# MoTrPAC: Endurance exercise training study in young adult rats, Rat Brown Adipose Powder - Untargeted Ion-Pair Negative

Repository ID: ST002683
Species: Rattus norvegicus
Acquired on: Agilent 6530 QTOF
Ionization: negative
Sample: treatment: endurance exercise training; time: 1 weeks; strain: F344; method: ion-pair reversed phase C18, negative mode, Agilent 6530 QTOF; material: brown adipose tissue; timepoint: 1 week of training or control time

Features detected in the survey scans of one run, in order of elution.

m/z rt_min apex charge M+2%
309.141 14.42 5.7e3 1 -
553.066 14.42 4.7e3 1 -
1110.006 14.42 3.8e3 - -
1126.009 14.42 3.3e3 - -
1120.007 14.42 3.3e3 - -
1058.003 14.42 3.3e3 - -
1094.009 14.42 3.1e3 - -
300.143 14.42 3.0e3 - -
940.001 14.42 2.6e3 - -
1125.004 14.42 2.3e3 - -
1018.995 14.42 2.2e3 - -
551.299 14.42 2.2e3 - -
573.297 14.42 2.2e3 - -
1018.269 14.42 2.0e3 - -
397.125 14.42 2.0e3 - -
469.093 14.42 2.0e3 - -
544.261 14.44 4.6e3 - -
566.289 14.44 3.1e3 - -
1182.014 14.44 3.1e3 - -
1128.010 14.44 3.1e3 - -
1122.003 14.44 2.9e3 - -
996.000 14.44 2.8e3 - -
977.977 14.44 2.7e3 - -
986.001 14.44 2.4e3 - -
1062.974 14.44 2.4e3 - -
947.997 14.44 2.3e3 - -
999.992 14.44 2.3e3 - -
942.985 14.44 2.3e3 - -
891.964 14.45 9.4e3 1 -
872.192 14.45 7.3e3 1 -
957.166 14.45 5.7e3 1 -
379.142 14.45 4.6e3 - -
948.237 14.45 4.6e3 1 -
520.267 14.45 4.2e3 - -
1180.010 14.45 3.1e3 - -
1040.000 14.45 3.1e3 - -
1162.014 14.45 3.1e3 - -
1019.998 14.45 2.9e3 - -
648.311 14.45 2.8e3 - -
941.994 14.45 2.3e3 - -
911.985 14.45 2.2e3 - -
923.992 14.45 2.0e3 - -
787.219 14.47 8.3e3 1 19
1061.912 14.47 7.3e3 - -
617.270 14.47 6.8e3 1 17
702.245 14.47 6.2e3 1 25
1042.139 14.47 6.2e3 1 27
1146.884 14.47 5.5e3 - -
595.289 14.47 5.3e3 1 -
1127.113 14.47 4.5e3 1 -
1026.002 14.47 2.6e3 - -
504.365 14.47 2.5e3 - -
955.997 14.47 2.4e3 - -
931.989 14.47 2.4e3 - -
796.490 14.47 2.0e3 - -
976.943 14.49 9.0e3 - -
494.277 14.49 4.2e3 - -
472.321 14.49 3.4e3 - -
1023.996 14.49 3.2e3 - -
973.999 14.49 2.6e3 - -
1003.999 14.49 2.5e3 - -
794.924 14.50 6.3e3 - -
1150.010 14.50 3.3e3 1 -
1172.012 14.50 3.1e3 - -
1183.011 14.50 2.5e3 - -
985.992 14.52 4.5e3 - -
1034.002 14.52 3.8e3 - -
1000.007 14.52 2.4e3 - -
291.188 14.54 4.7e3 - -
1006.005 14.54 2.5e3 - -
1044.298 14.55 6.1e3 1 20
564.295 14.55 5.4e3 - -
1147.006 14.55 2.5e3 - -
283.230 14.57 5.0e3 - -
581.314 14.57 4.5e3 - -
611.361 14.57 4.4e3 1 -
494.317 14.57 3.2e3 - -
570.308 14.57 2.3e3 - -
768.212 14.59 6.2e3 - -
853.186 14.59 3.3e3 - -
1160.909 14.59 3.1e3 - -
1023.135 14.59 2.1e3 - -
529.315 14.60 9.0e3 - -
683.237 14.60 8.5e3 1 -
489.349 14.60 4.0e3 - -
592.310 14.60 2.7e3 - -
1108.008 14.60 2.3e3 - -
905.983 14.62 8.7e3 - -
808.569 14.62 8.6e3 - -
227.195 14.62 7.2e3 - -
527.309 14.62 3.7e3 - -
974.259 14.62 2.6e3 - -
578.357 14.62 2.4e3 - -
565.318 14.62 2.3e3 1 -
554.280 14.62 2.1e3 - -
314.161 14.64 8.8e3 - -
990.967 14.64 6.2e3 - -
567.086 14.64 5.2e3 1 -
398.134 14.64 5.0e3 - -
754.500 14.64 4.7e3 - -
518.253 14.64 4.4e3 - -
543.352 14.64 2.9e3 - -
776.483 14.64 2.5e3 - -
143.988 14.64 2.3e3 - -
738.033 14.64 2.0e3 - -
293.170 14.65 3.0e3 - -
984.983 14.65 2.0e3 - -
907.997 14.67 2.2e3 - -
1122.020 14.67 2.1e3 - -
985.219 14.69 7.9e3 1 27
402.290 14.69 2.1e3 - -
1070.019 14.69 2.0e3 - -
393.165 14.70 9.9e3 1 -
808.582 14.70 9.0e3 1 31
199.168 14.70 8.2e3 - -
824.541 14.70 6.8e3 - -
1070.196 14.70 6.1e3 - -
652.071 14.70 5.8e3 - -
1155.169 14.70 5.7e3 - -
298.151 14.70 5.7e3 - -
1000.287 14.70 5.0e3 1 -
1064.441 14.70 4.6e3 1 30
1160.926 14.70 3.7e3 - -
475.334 14.70 3.5e3 - -
1020.314 14.70 3.1e3 1 -
680.254 14.70 2.8e3 - -
732.293 14.70 2.8e3 - -
1116.021 14.70 2.1e3 - -
551.306 14.70 2.1e3 - -
475.164 14.70 2.0e3 - -
555.337 14.72 6.4e3 - -
470.254 14.72 4.6e3 1 -
389.302 14.72 4.5e3 - -
603.297 14.72 3.7e3 - -
822.023 14.72 3.3e3 - -
974.274 14.72 2.8e3 - -
1108.028 14.74 2.0e3 - -
874.222 14.77 1.0e4 - -
959.198 14.77 7.9e3 - -
567.353 14.77 7.7e3 1 15
496.313 14.77 5.7e3 - -
1044.176 14.77 4.9e3 - -
485.278 14.77 3.3e3 - -
493.337 14.77 2.0e3 - -
656.832 14.79 7.5e3 - -
741.809 14.79 6.8e3 - -
826.787 14.79 6.2e3 - -
911.764 14.79 5.0e3 - -
894.946 14.79 3.9e3 - -
489.366 14.79 3.6e3 - -
996.742 14.79 3.6e3 - -
981.019 14.79 3.4e3 - -
1081.719 14.79 2.9e3 - -
935.199 14.79 2.8e3 - -
953.035 14.79 2.1e3 - -
522.303 14.80 5.9e3 1 -
765.245 14.80 4.8e3 1 -
850.223 14.80 4.0e3 - -
434.237 14.80 2.9e3 - -
494.329 14.80 2.5e3 - -
382.130 14.80 2.4e3 - -
544.277 14.82 8.7e3 1 -
557.427 14.82 6.8e3 1 -
829.296 14.82 4.1e3 1 -
561.357 14.82 3.2e3 - -
738.279 14.82 2.5e3 - -
1046.347 14.82 2.0e3 1 -
323.189 14.84 7.0e3 - -
531.273 14.84 6.6e3 1 -
920.027 14.84 5.9e3 1 18
1005.006 14.84 4.3e3 1 27
1174.969 14.84 2.9e3 - -
637.361 14.84 2.7e3 1 -
914.275 14.84 2.1e3 - -
450.263 14.85 9.8e3 1 -
670.234 14.85 7.2e3 - -
410.236 14.85 6.5e3 - -
552.333 14.85 6.0e3 1 -
775.276 14.85 5.1e3 - -
755.211 14.85 4.2e3 - -
307.195 14.85 3.9e3 - -
818.501 14.85 2.6e3 - -
535.241 14.85 2.5e3 - -
659.346 14.85 2.4e3 - -
471.215 14.85 2.2e3 - -
690.299 14.87 9.3e3 - -
826.470 14.87 7.6e3 1 -
868.521 14.87 7.5e3 - -
557.385 14.87 7.4e3 1 -
378.157 14.87 4.7e3 - -
928.290 14.87 4.1e3 - -
848.453 14.87 3.9e3 1 -
556.310 14.87 3.8e3 - -
669.297 14.87 3.0e3 - -
645.313 14.87 2.7e3 - -
933.430 14.87 2.7e3 1 -
337.187 14.87 2.4e3 - -
461.291 14.87 2.2e3 - -
592.392 14.87 2.1e3 - -
976.305 14.89 6.1e3 1 -
592.251 14.89 4.3e3 - -
802.470 14.89 3.8e3 - -
335.190 14.89 3.1e3 - -
844.316 14.89 2.4e3 - -
225.186 14.89 2.3e3 - -
408.190 14.89 2.3e3 - -
653.375 14.89 2.2e3 - -
751.276 14.90 1.0e4 - -
531.348 14.90 1.0e4 1 -
836.254 14.90 9.4e3 - -
835.050 14.90 8.4e3 - -
561.257 14.90 6.9e3 - -
921.230 14.90 6.7e3 1 -
929.495 14.90 6.4e3 1 20
298.156 14.90 5.1e3 - -
566.331 14.90 4.4e3 1 -
1014.473 14.90 3.9e3 1 -
1006.208 14.90 3.7e3 - -
588.315 14.90 2.1e3 - -
816.190 14.90 2.0e3 - -
328.193 14.92 8.8e3 - -
367.216 14.92 6.0e3 - -
1089.990 14.92 3.8e3 - -
1099.448 14.92 2.9e3 1 -
297.244 14.92 2.7e3 - -
415.354 14.92 2.2e3 - -
467.311 14.92 2.2e3 - -
1183.222 14.92 2.2e3 - -
651.376 14.94 9.2e3 1 -
673.358 14.94 9.0e3 1 -
407.188 14.94 8.1e3 - -
591.392 14.94 7.4e3 - -
758.335 14.94 6.7e3 1 -
843.313 14.94 5.4e3 - -
850.469 14.94 4.8e3 1 -
412.163 14.94 4.3e3 - -
435.210 14.94 3.9e3 - -
303.232 14.94 3.6e3 - -
1013.268 14.94 3.5e3 - -
594.301 14.94 3.5e3 - -
1098.245 14.94 3.2e3 1 26
852.584 14.94 3.1e3 1 -
977.493 14.94 2.6e3 - -
779.210 14.94 2.5e3 - -
864.186 14.94 2.4e3 - -
872.453 14.94 2.2e3 - -
835.512 14.94 2.0e3 - -
609.256 14.95 8.1e3 1 -
972.372 14.95 5.5e3 1 -
811.515 14.95 5.4e3 1 -
892.517 14.95 4.8e3 1 -
714.297 14.95 4.7e3 1 -
694.235 14.95 3.6e3 - -
944.941 14.95 3.1e3 - -
884.253 14.95 2.3e3 - -
833.496 14.95 2.2e3 - -
799.275 14.95 2.1e3 - -
570.301 14.97 9.5e3 - -
670.233 14.97 9.1e3 1 -
953.495 14.97 6.6e3 1 -
279.233 14.97 6.4e3 - -
1038.472 14.97 3.3e3 - -
1026.321 14.97 3.3e3 1 -
411.243 14.97 3.2e3 - -
740.256 14.97 2.9e3 - -
485.325 14.97 2.7e3 - -
482.349 14.97 2.6e3 - -
825.234 14.97 2.1e3 - -
526.293 14.99 8.9e3 - -
945.232 14.99 7.9e3 1 -
1043.611 14.99 7.5e3 1 27
1148.652 14.99 6.6e3 1 -
755.212 14.99 5.9e3 1 -
631.336 14.99 5.6e3 - -
1030.208 14.99 5.5e3 1 -
840.189 14.99 4.8e3 1 -
687.326 14.99 4.6e3 1 -
684.351 14.99 4.3e3 - -
1002.321 14.99 3.8e3 - -
1128.587 14.99 3.8e3 - -
1115.186 14.99 3.7e3 1 -
854.500 14.99 3.2e3 - -
925.166 14.99 2.5e3 - -
741.246 15.00 6.4e3 - -
826.222 15.00 4.6e3 1 -
1114.622 15.00 3.8e3 1 -
528.302 15.00 2.8e3 - -
911.204 15.00 2.8e3 - -
1124.652 15.02 9.2e3 1 -
655.421 15.02 8.9e3 1 -
557.363 15.02 8.4e3 1 -
1052.336 15.02 8.0e3 1 25
543.307 15.02 7.6e3 - -
1019.611 15.02 6.1e3 1 -
540.332 15.02 3.8e3 1 -
558.289 15.02 3.4e3 - -
620.357 15.02 3.2e3 - -
1104.586 15.02 2.8e3 - -
816.189 15.02 2.8e3 - -
1185.631 15.04 9.8e3 1 -
995.609 15.04 9.1e3 1 -
663.324 15.04 9.1e3 1 -
660.349 15.04 8.1e3 1 -
844.515 15.04 6.0e3 1 20
646.233 15.04 5.5e3 1 -
830.500 15.04 4.4e3 1 -
504.309 15.04 3.0e3 - -
1080.588 15.04 2.7e3 - -
1165.565 15.04 2.3e3 - -
816.486 15.04 2.2e3 - -
546.283 15.04 2.1e3 - -
1074.318 15.04 2.0e3 - -
1006.208 15.05 9.1e3 1 13
731.211 15.05 4.5e3 1 -
271.228 15.05 4.1e3 - -
1176.163 15.05 3.9e3 1 -
758.422 15.05 2.4e3 - -
1091.186 15.07 7.1e3 1 -
858.532 15.07 6.9e3 1 -
349.205 15.07 4.4e3 - -
447.216 15.07 4.3e3 - -
943.509 15.07 3.1e3 1 -
671.353 15.07 2.7e3 - -
594.133 15.09 6.6e3 - -
251.202 15.09 3.2e3 - -
353.217 15.09 2.4e3 - -
1050.321 15.10 6.8e3 1 -
767.260 15.10 5.3e3 1 -
852.237 15.10 4.3e3 - -
433.237 15.10 3.5e3 1 -
611.275 15.10 3.4e3 - -
975.498 15.10 3.4e3 - -
496.232 15.10 2.6e3 - -
568.252 15.10 2.5e3 - -
471.264 15.10 2.4e3 - -
568.318 15.10 2.3e3 - -
937.215 15.10 2.2e3 - -
679.303 15.10 2.1e3 - -
681.297 15.10 2.1e3 - -
647.321 15.12 3.4e3 - -
569.322 15.12 2.8e3 - -
564.342 15.12 2.8e3 1 -
452.279 15.14 8.9e3 - -
631.336 15.14 8.1e3 1 -
1052.652 15.14 5.2e3 - -
834.531 15.14 5.0e3 1 21
639.326 15.14 3.9e3 - -
628.363 15.14 3.4e3 1 -
820.516 15.14 2.8e3 - -
765.342 15.14 2.2e3 1 -
982.207 15.15 7.7e3 1 16
573.423 15.15 6.2e3 1 -
1067.186 15.15 5.9e3 - -
1152.163 15.15 4.5e3 - -
680.364 15.15 4.3e3 1 -
367.231 15.15 3.5e3 - -
636.354 15.15 3.4e3 - -
1137.630 15.15 2.1e3 - -
911.764 15.17 5.4e3 - -
457.402 15.17 3.1e3 - -
607.262 15.17 3.1e3 - -
558.209 15.17 2.7e3 - -
571.854 15.19 1.0e4 - -
656.832 15.19 8.8e3 - -
401.899 15.19 8.6e3 - -
509.155 15.19 7.1e3 1 -
826.787 15.19 6.4e3 - -
679.110 15.19 5.8e3 - -
473.231 15.19 4.9e3 - -
231.944 15.19 4.8e3 - -
316.921 15.19 4.2e3 - -
1081.719 15.19 4.2e3 - -
996.742 15.19 4.1e3 - -
594.268 15.19 3.9e3 - -
1166.695 15.19 3.5e3 - -
656.365 15.19 3.5e3 1 25
849.065 15.19 3.3e3 1 -
297.243 15.19 2.9e3 - -
593.366 15.19 2.6e3 - -
1019.021 15.19 2.3e3 1 -
1103.998 15.19 2.1e3 - -
1188.978 15.19 2.0e3 - -
486.876 15.20 8.3e3 - -
741.809 15.20 7.7e3 - -
764.088 15.20 4.4e3 1 -
934.042 15.20 3.1e3 - -
502.295 15.22 3.6e3 - -
719.276 15.22 3.6e3 1 -
438.270 15.22 3.2e3 - -
974.207 15.22 2.1e3 - -
801.529 15.22 2.1e3 - -
425.258 15.24 1.0e4 1 -
716.256 15.24 9.2e3 1 -
549.321 15.24 7.5e3 - -
801.234 15.24 6.4e3 1 -
886.214 15.24 5.5e3 1 -
604.363 15.24 5.3e3 - -
461.323 15.24 5.0e3 - -
971.189 15.24 4.7e3 - -
458.350 15.24 4.1e3 1 -
